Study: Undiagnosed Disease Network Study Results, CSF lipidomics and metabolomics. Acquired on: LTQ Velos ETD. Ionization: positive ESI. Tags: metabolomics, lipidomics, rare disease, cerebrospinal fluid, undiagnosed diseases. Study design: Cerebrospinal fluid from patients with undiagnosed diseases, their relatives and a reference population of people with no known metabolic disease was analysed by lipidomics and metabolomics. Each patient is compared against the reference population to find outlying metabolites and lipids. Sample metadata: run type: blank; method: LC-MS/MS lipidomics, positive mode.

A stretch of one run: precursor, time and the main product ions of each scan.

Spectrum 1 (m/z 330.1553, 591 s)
| m/z | rel. int. |
|---|---|
| 145.095 | 8 |
| 169.125 | 11 |
| 181.153 | 3 |
| 186.163 | 27 |
| 188.114 | 4 |
| 207.169 | 18 |
| 211.203 | 5 |
| 221.115 | 4 |
| 237.234 | 4 |
| 242.060 | 4 |
| 245.003 | 15 |
| 253.097 | 16 |
| 254.206 | 7 |
| 256.237 | 8 |
| 270.229 | 55 |
| 271.306 | 8 |
| 272.188 | 13 |
| 280.323 | 4 |
| 284.333 | 9 |
| 285.251 | 5 |
| 289.145 | 5 |
| 294.991 | 11 |
| 302.323 | 3 |
| 303.097 | 6 |
| 311.265 | 10 |
| 312.310 | 51 |
| 313.205 | 100 |
| 321.098 | 5 |

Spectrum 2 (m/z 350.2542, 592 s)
| m/z | rel. int. |
|---|---|
| 143.093 | 7 |
| 144.136 | 7 |
| 171.081 | 100 |
| 218.100 | 85 |
| 315.170 | 2 |
| 332.167 | 11 |
| 333.208 | 5 |

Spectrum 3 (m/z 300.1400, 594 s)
| m/z | rel. int. |
|---|---|
| 114.083 | 1 |
| 155.113 | 2 |
| 180.226 | 1 |
| 194.189 | 1 |
| 200.151 | 1 |
| 206.014 | 1 |
| 212.094 | 3 |
| 215.039 | 3 |
| 222.178 | 1 |
| 225.095 | 1 |
| 236.207 | 1 |
| 240.101 | 4 |
| 241.098 | 4 |
| 242.177 | 1 |
| 244.209 | 1 |
| 245.098 | 2 |
| 253.195 | 1 |
| 254.221 | 2 |
| 255.136 | 1 |
| 255.977 | 1 |
| 257.159 | 2 |
| 259.155 | 3 |
| 264.218 | 2 |
| 281.244 | 1 |
| 282.241 | 14 |
| 283.124 | 32 |
| 283.919 | 2 |
| 300.143 | 100 |

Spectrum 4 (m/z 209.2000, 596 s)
| m/z | rel. int. |
|---|---|
| 97.094 | 3 |
| 113.127 | 4 |
| 121.092 | 5 |
| 135.135 | 4 |
| 139.156 | 25 |
| 149.064 | 54 |
| 153.159 | 4 |
| 163.117 | 9 |
| 167.062 | 33 |
| 173.150 | 4 |
| 177.211 | 2 |
| 181.112 | 6 |
| 182.165 | 28 |
| 190.011 | 3 |
| 191.087 | 100 |
| 192.136 | 3 |

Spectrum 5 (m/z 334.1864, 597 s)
| m/z | rel. int. |
|---|---|
| 97.109 | 27 |
| 99.084 | 16 |
| 101.024 | 34 |
| 109.103 | 31 |
| 113.060 | 29 |
| 115.085 | 41 |
| 123.151 | 13 |
| 125.020 | 14 |
| 131.082 | 9 |
| 139.060 | 8 |
| 141.145 | 12 |
| 149.093 | 26 |
| 157.087 | 16 |
| 167.042 | 23 |
| 169.191 | 27 |
| 171.155 | 31 |
| 187.183 | 10 |
| 204.254 | 10 |
| 225.075 | 7 |
| 248.920 | 10 |
| 257.042 | 8 |
| 274.196 | 9 |
| 275.224 | 11 |
| 276.035 | 7 |
| 298.103 | 13 |
| 299.176 | 33 |
| 316.161 | 25 |
| 317.085 | 100 |

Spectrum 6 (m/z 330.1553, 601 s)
| m/z | rel. int. |
|---|---|
| 123.054 | 4 |
| 169.207 | 11 |
| 183.033 | 4 |
| 186.112 | 14 |
| 191.104 | 4 |
| 197.069 | 9 |
| 199.115 | 5 |
| 207.121 | 26 |
| 213.195 | 5 |
| 245.016 | 8 |
| 253.189 | 25 |
| 255.250 | 4 |
| 256.237 | 9 |
| 258.071 | 9 |
| 267.219 | 10 |
| 268.327 | 27 |
| 269.977 | 56 |
| 270.985 | 12 |
| 272.090 | 22 |
| 284.163 | 7 |
| 285.110 | 10 |
| 287.270 | 6 |
| 288.724 | 6 |
| 294.035 | 6 |
| 295.193 | 20 |
| 303.302 | 6 |
| 312.381 | 63 |
| 313.207 | 100 |

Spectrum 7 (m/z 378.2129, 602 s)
| m/z | rel. int. |
|---|---|
| 97.080 | 22 |
| 99.119 | 23 |
| 111.047 | 22 |
| 122.973 | 9 |
| 141.093 | 28 |
| 145.136 | 12 |
| 157.130 | 34 |
| 165.111 | 10 |
| 195.176 | 21 |
| 210.090 | 10 |
| 234.245 | 15 |
| 255.104 | 10 |
| 264.230 | 10 |
| 293.154 | 28 |
| 300.198 | 13 |
| 315.285 | 9 |
| 318.264 | 22 |
| 319.236 | 18 |
| 329.078 | 9 |
| 332.377 | 19 |
| 333.348 | 9 |
| 334.117 | 15 |
| 337.238 | 22 |
| 343.162 | 29 |
| 350.827 | 12 |
| 355.257 | 13 |
| 360.258 | 100 |
| 361.250 | 66 |

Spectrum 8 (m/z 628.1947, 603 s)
| m/z | rel. int. |
|---|---|
| 222.055 | 5 |
| 223.116 | 53 |
| 311.274 | 5 |
| 355.088 | 23 |
| 371.036 | 100 |
| 415.358 | 5 |
| 445.119 | 39 |
| 467.450 | 6 |
| 498.305 | 5 |
| 499.362 | 4 |
| 514.565 | 5 |
| 519.517 | 6 |
| 539.319 | 4 |
| 543.076 | 9 |
| 554.337 | 11 |
| 565.174 | 10 |
| 567.562 | 6 |
| 568.341 | 15 |
| 570.159 | 26 |
| 571.071 | 7 |
| 577.211 | 9 |
| 583.638 | 7 |
| 584.277 | 9 |
| 591.301 | 7 |
| 593.007 | 70 |
| 610.245 | 48 |
| 611.300 | 57 |
| 611.911 | 4 |

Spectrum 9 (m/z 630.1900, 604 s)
| m/z | rel. int. |
|---|---|
| 221.067 | 10 |
| 223.075 | 27 |
| 225.057 | 35 |
| 295.808 | 11 |
| 297.140 | 15 |
| 357.103 | 11 |
| 371.158 | 69 |
| 372.247 | 25 |
| 373.117 | 100 |
| 409.212 | 12 |
| 447.113 | 25 |
| 458.503 | 15 |
| 545.078 | 14 |
| 549.237 | 15 |
| 550.064 | 11 |
| 556.182 | 19 |
| 567.311 | 17 |
| 569.844 | 18 |
| 570.454 | 28 |
| 572.084 | 20 |
| 585.208 | 13 |
| 586.247 | 11 |
| 587.233 | 10 |
| 594.052 | 23 |
| 595.197 | 82 |
| 602.098 | 13 |
| 612.399 | 45 |
| 613.201 | 41 |

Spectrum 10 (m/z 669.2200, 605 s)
| m/z | rel. int. |
|---|---|
| 353.383 | 15 |
| 377.299 | 16 |
| 446.970 | 12 |
| 465.210 | 15 |
| 479.165 | 18 |
| 483.266 | 17 |
| 493.131 | 14 |
| 495.107 | 22 |
| 508.722 | 23 |
| 525.228 | 20 |
| 537.144 | 21 |
| 539.254 | 23 |
| 553.195 | 19 |
| 566.590 | 16 |
| 571.270 | 18 |
| 581.515 | 16 |
| 584.100 | 33 |
| 584.903 | 27 |
| 586.973 | 17 |
| 609.078 | 100 |
| 610.867 | 26 |
| 611.498 | 19 |
| 624.998 | 25 |
| 632.999 | 25 |
| 634.407 | 12 |
| 636.957 | 13 |
| 650.682 | 25 |
| 651.460 | 72 |

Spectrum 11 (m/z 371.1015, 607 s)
| m/z | rel. int. |
|---|---|
| 149.045 | 8 |
| 267.000 | 67 |
| 268.979 | 3 |
| 281.052 | 9 |
| 285.010 | 100 |
| 299.062 | 5 |
| 339.039 | 4 |
| 355.071 | 80 |

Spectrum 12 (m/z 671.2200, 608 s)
| m/z | rel. int. |
|---|---|
| 237.260 | 15 |
| 278.984 | 12 |
| 281.140 | 13 |
| 354.979 | 15 |
| 371.135 | 12 |
| 391.266 | 13 |
| 423.083 | 12 |
| 426.312 | 12 |
| 437.362 | 17 |
| 445.239 | 17 |
| 449.269 | 50 |
| 457.121 | 19 |
| 489.340 | 15 |
| 513.242 | 12 |
| 516.258 | 11 |
| 541.127 | 28 |
| 543.944 | 20 |
| 583.258 | 17 |
| 586.168 | 24 |
| 587.050 | 14 |
| 595.269 | 13 |
| 611.262 | 60 |
| 613.022 | 62 |
| 626.583 | 19 |
| 635.188 | 33 |
| 653.224 | 100 |
| 654.349 | 71 |
| 662.841 | 33 |

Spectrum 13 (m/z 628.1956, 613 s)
| m/z | rel. int. |
|---|---|
| 207.105 | 11 |
| 223.041 | 26 |
| 225.062 | 3 |
| 281.161 | 5 |
| 297.016 | 3 |
| 355.194 | 10 |
| 371.150 | 100 |
| 389.011 | 6 |
| 414.289 | 2 |
| 445.177 | 38 |
| 568.307 | 4 |
| 577.282 | 3 |
| 591.998 | 5 |
| 593.148 | 48 |
| 609.963 | 9 |
| 611.125 | 12 |

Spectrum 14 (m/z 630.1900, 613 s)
| m/z | rel. int. |
|---|---|
| 207.020 | 5 |
| 217.949 | 22 |
| 223.152 | 49 |
| 224.158 | 43 |
| 225.011 | 40 |
| 298.160 | 12 |
| 301.313 | 9 |
| 355.008 | 14 |
| 371.224 | 100 |
| 372.137 | 22 |
| 373.071 | 80 |
| 377.445 | 11 |
| 442.033 | 11 |
| 446.274 | 53 |
| 447.237 | 83 |
| 498.485 | 16 |
| 544.993 | 19 |
| 558.161 | 25 |
| 570.202 | 11 |
| 585.954 | 8 |
| 591.444 | 15 |
| 592.197 | 13 |
| 595.234 | 100 |
| 613.031 | 27 |
| 630.196 | 10 |

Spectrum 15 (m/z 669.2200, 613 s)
| m/z | rel. int. |
|---|---|
| 267.292 | 25 |
| 339.237 | 40 |
| 353.113 | 29 |
| 365.387 | 28 |
| 371.066 | 95 |
| 425.404 | 63 |
| 447.087 | 100 |
| 465.376 | 67 |
| 482.423 | 38 |
| 499.435 | 43 |
| 521.039 | 56 |
| 523.541 | 32 |
| 530.558 | 29 |
| 539.300 | 35 |
| 549.104 | 27 |
| 555.350 | 50 |
| 567.111 | 29 |
| 584.998 | 46 |
| 588.048 | 31 |
| 593.318 | 45 |
| 594.992 | 34 |
| 597.400 | 61 |
| 609.280 | 76 |
| 610.221 | 33 |
| 611.326 | 77 |
| 632.295 | 28 |
| 651.374 | 89 |
| 660.455 | 41 |

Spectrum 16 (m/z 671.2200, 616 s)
| m/z | rel. int. |
|---|---|
| 295.360 | 33 |
| 337.184 | 21 |
| 338.391 | 22 |
| 371.255 | 20 |
| 385.349 | 21 |
| 399.296 | 34 |
| 453.226 | 24 |
| 523.409 | 30 |
| 539.139 | 21 |
| 541.357 | 56 |
| 553.171 | 35 |
| 566.521 | 28 |
| 571.186 | 22 |
| 577.560 | 18 |
| 585.694 | 23 |
| 586.635 | 33 |
| 591.288 | 20 |
| 597.302 | 25 |
| 611.011 | 66 |
| 613.246 | 40 |
| 617.468 | 22 |
| 627.247 | 69 |
| 628.911 | 24 |
| 635.230 | 37 |
| 641.236 | 17 |
| 653.230 | 100 |
| 654.258 | 64 |
| 662.604 | 47 |

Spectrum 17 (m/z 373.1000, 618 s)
| m/z | rel. int. |
|---|---|
| 97.014 | 4 |
| 98.002 | 3 |
| 126.119 | 4 |
| 147.152 | 4 |
| 149.045 | 5 |
| 186.057 | 6 |
| 267.001 | 11 |
| 267.998 | 9 |
| 268.997 | 49 |
| 283.050 | 6 |
| 283.270 | 6 |
| 285.009 | 18 |
| 286.010 | 13 |
| 287.007 | 93 |
| 297.232 | 4 |
| 301.062 | 5 |
| 357.068 | 100 |
| 358.694 | 4 |

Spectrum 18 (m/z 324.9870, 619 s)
| m/z | rel. int. |
|---|---|
| 123.061 | 9 |
| 137.094 | 12 |
| 139.139 | 3 |
| 165.178 | 8 |
| 167.122 | 5 |
| 169.101 | 5 |
| 179.211 | 6 |
| 181.143 | 7 |
| 183.222 | 6 |
| 195.162 | 5 |
| 207.229 | 5 |
| 209.232 | 7 |
| 211.165 | 10 |
| 225.134 | 8 |
| 237.171 | 11 |
| 247.168 | 4 |
| 251.273 | 5 |
| 261.131 | 4 |
| 263.144 | 5 |
| 265.088 | 30 |
| 267.035 | 22 |
| 279.214 | 9 |
| 281.226 | 5 |
| 283.119 | 7 |
| 293.103 | 19 |
| 306.256 | 8 |
| 307.176 | 100 |
| 308.187 | 5 |

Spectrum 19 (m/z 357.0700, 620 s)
| m/z | rel. int. |
|---|---|
| 115.156 | 7 |
| 137.098 | 6 |
| 180.961 | 12 |
| 194.970 | 7 |
| 209.094 | 8 |
| 223.111 | 6 |
| 225.118 | 14 |
| 245.028 | 7 |
| 265.230 | 16 |
| 267.082 | 13 |
| 267.956 | 25 |
| 268.961 | 100 |
| 269.874 | 17 |
| 270.989 | 8 |
| 283.191 | 19 |
| 284.990 | 10 |
| 286.030 | 13 |
| 287.041 | 32 |
| 297.056 | 25 |
| 299.025 | 21 |
| 300.102 | 5 |
| 312.897 | 9 |
| 314.976 | 9 |
| 320.978 | 17 |
| 325.285 | 6 |
| 339.009 | 94 |
| 340.126 | 12 |
| 348.913 | 5 |

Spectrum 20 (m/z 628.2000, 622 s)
| m/z | rel. int. |
|---|---|
| 223.101 | 33 |
| 235.274 | 14 |
| 240.997 | 10 |
| 297.255 | 12 |
| 371.134 | 48 |
| 383.193 | 10 |
| 415.381 | 23 |
| 416.921 | 11 |
| 439.338 | 17 |
| 445.078 | 15 |
| 491.263 | 11 |
| 492.166 | 12 |
| 497.222 | 10 |
| 522.994 | 12 |
| 543.260 | 12 |
| 565.104 | 33 |
| 568.451 | 37 |
| 569.221 | 13 |
| 570.264 | 14 |
| 584.261 | 17 |
| 592.077 | 11 |
| 593.129 | 34 |
| 597.147 | 11 |
| 598.333 | 12 |
| 610.074 | 28 |
| 610.894 | 18 |
| 611.532 | 100 |
| 619.888 | 29 |

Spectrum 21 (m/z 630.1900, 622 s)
| m/z | rel. int. |
|---|---|
| 207.077 | 16 |
| 225.250 | 13 |
| 299.311 | 15 |
| 308.130 | 17 |
| 329.234 | 19 |
| 366.330 | 24 |
| 372.954 | 55 |
| 378.364 | 21 |
| 415.286 | 25 |
| 458.351 | 14 |
| 469.422 | 18 |
| 509.158 | 13 |
| 510.344 | 17 |
| 528.431 | 12 |
| 541.928 | 15 |
| 545.356 | 76 |
| 554.310 | 13 |
| 556.328 | 35 |
| 567.377 | 18 |
| 570.146 | 33 |
| 572.503 | 60 |
| 587.143 | 42 |
| 590.201 | 17 |
| 595.218 | 53 |
| 612.234 | 63 |
| 612.842 | 16 |
| 613.524 | 100 |
| 620.849 | 16 |

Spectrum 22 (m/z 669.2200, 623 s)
| m/z | rel. int. |
|---|---|
| 311.210 | 23 |
| 399.187 | 14 |
| 435.112 | 13 |
| 481.243 | 16 |
| 495.341 | 13 |
| 525.226 | 13 |
| 527.256 | 13 |
| 529.191 | 13 |
| 539.340 | 27 |
| 553.258 | 17 |
| 571.185 | 24 |
| 575.310 | 18 |
| 581.327 | 18 |
| 584.279 | 41 |
| 593.555 | 24 |
| 595.424 | 17 |
| 606.257 | 11 |
| 608.564 | 22 |
| 609.290 | 83 |
| 611.244 | 100 |
| 624.829 | 12 |
| 625.431 | 15 |
| 626.136 | 16 |
| 633.048 | 41 |
| 634.514 | 14 |
| 639.508 | 12 |
| 651.192 | 96 |
| 652.456 | 29 |

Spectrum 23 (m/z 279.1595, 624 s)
| m/z | rel. int. |
|---|---|
| 149.024 | 100 |
| 279.158 | 4 |

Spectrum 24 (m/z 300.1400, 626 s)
| m/z | rel. int. |
|---|---|
| 81.079 | 5 |
| 123.079 | 6 |
| 124.093 | 3 |
| 137.176 | 3 |
| 168.007 | 4 |
| 169.132 | 2 |
| 170.173 | 3 |
| 184.035 | 2 |
| 186.043 | 3 |
| 193.158 | 2 |
| 199.125 | 4 |
| 225.157 | 4 |
| 226.121 | 4 |
| 229.106 | 3 |
| 239.245 | 3 |
| 240.167 | 14 |
| 241.067 | 13 |
| 242.035 | 7 |
| 242.931 | 4 |
| 245.169 | 2 |
| 255.245 | 3 |
| 257.057 | 3 |
| 259.168 | 7 |
| 264.185 | 4 |
| 265.303 | 7 |
| 270.313 | 5 |
| 282.300 | 46 |
| 283.173 | 100 |

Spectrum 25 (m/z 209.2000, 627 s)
| m/z | rel. int. |
|---|---|
| 99.138 | 2 |
| 113.120 | 5 |
| 121.158 | 2 |
| 133.124 | 2 |
| 135.102 | 3 |
| 137.178 | 2 |
| 139.131 | 28 |
| 149.089 | 67 |
| 151.139 | 17 |
| 163.145 | 5 |
| 165.081 | 5 |
| 166.970 | 55 |
| 173.114 | 5 |
| 181.149 | 8 |
| 182.152 | 32 |
| 191.091 | 100 |

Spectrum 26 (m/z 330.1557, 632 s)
| m/z | rel. int. |
|---|---|
| 169.153 | 7 |
| 183.038 | 5 |
| 186.079 | 20 |
| 187.235 | 4 |
| 194.186 | 4 |
| 200.096 | 4 |
| 202.075 | 6 |
| 207.067 | 29 |
| 213.134 | 5 |
| 244.986 | 13 |
| 253.246 | 14 |
| 254.125 | 6 |
| 255.136 | 7 |
| 258.236 | 8 |
| 267.069 | 13 |
| 268.251 | 29 |
| 269.238 | 6 |
| 270.187 | 49 |
| 270.908 | 14 |
| 272.083 | 20 |
| 272.960 | 4 |
| 274.229 | 4 |
| 285.163 | 7 |
| 288.883 | 8 |
| 294.097 | 5 |
| 295.046 | 18 |
| 312.073 | 61 |
| 313.126 | 100 |

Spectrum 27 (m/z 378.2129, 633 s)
| m/z | rel. int. |
|---|---|
| 99.090 | 17 |
| 113.141 | 14 |
| 115.118 | 20 |
| 123.081 | 12 |
| 141.092 | 23 |
| 157.182 | 17 |
| 168.104 | 8 |
| 183.132 | 10 |
| 195.190 | 11 |
| 235.076 | 10 |
| 248.218 | 21 |
| 262.164 | 15 |
| 292.944 | 18 |
| 294.122 | 7 |
| 301.065 | 9 |
| 304.262 | 16 |
| 315.098 | 16 |
| 318.243 | 51 |
| 319.152 | 16 |
| 320.175 | 12 |
| 320.928 | 12 |
| 334.274 | 8 |
| 335.070 | 11 |
| 336.941 | 20 |
| 342.988 | 10 |
| 346.322 | 8 |
| 360.302 | 100 |
| 361.199 | 76 |

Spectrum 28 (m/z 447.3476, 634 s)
| m/z | rel. int. |
|---|---|
| 85.084 | 28 |
| 99.061 | 22 |
| 113.072 | 4 |
| 123.044 | 4 |
| 141.053 | 90 |
| 142.084 | 39 |
| 148.974 | 6 |
| 166.932 | 4 |
| 289.048 | 69 |
| 290.116 | 100 |
| 307.188 | 17 |
| 308.094 | 34 |
| 362.923 | 11 |
| 385.064 | 6 |
| 388.189 | 5 |
| 389.019 | 6 |
| 390.091 | 11 |
| 390.895 | 7 |
| 395.292 | 4 |
| 403.006 | 4 |
| 405.060 | 4 |
| 412.162 | 5 |
| 413.198 | 8 |
| 430.265 | 27 |
| 431.226 | 43 |
| 432.123 | 7 |
| 439.077 | 5 |
| 440.029 | 9 |

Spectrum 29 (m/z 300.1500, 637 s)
| m/z | rel. int. |
|---|---|
| 134.180 | 3 |
| 168.055 | 7 |
| 179.184 | 4 |
| 200.200 | 4 |
| 215.067 | 4 |
| 216.069 | 2 |
| 224.221 | 3 |
| 240.018 | 17 |
| 240.970 | 9 |
| 242.143 | 4 |
| 243.074 | 4 |
| 245.188 | 4 |
| 253.071 | 2 |
| 254.259 | 3 |
| 259.069 | 7 |
| 268.173 | 3 |
| 272.281 | 5 |
| 272.884 | 4 |
| 281.272 | 2 |
| 282.199 | 46 |
| 283.186 | 100 |

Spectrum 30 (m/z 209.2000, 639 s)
| m/z | rel. int. |
|---|---|
| 109.130 | 3 |
| 123.976 | 2 |
| 125.077 | 2 |
| 135.180 | 4 |
| 139.070 | 22 |
| 149.046 | 50 |
| 151.136 | 6 |
| 153.169 | 3 |
| 163.160 | 6 |
| 165.151 | 2 |
| 166.996 | 49 |
| 167.954 | 3 |
| 177.159 | 3 |
| 181.129 | 4 |
| 191.067 | 100 |
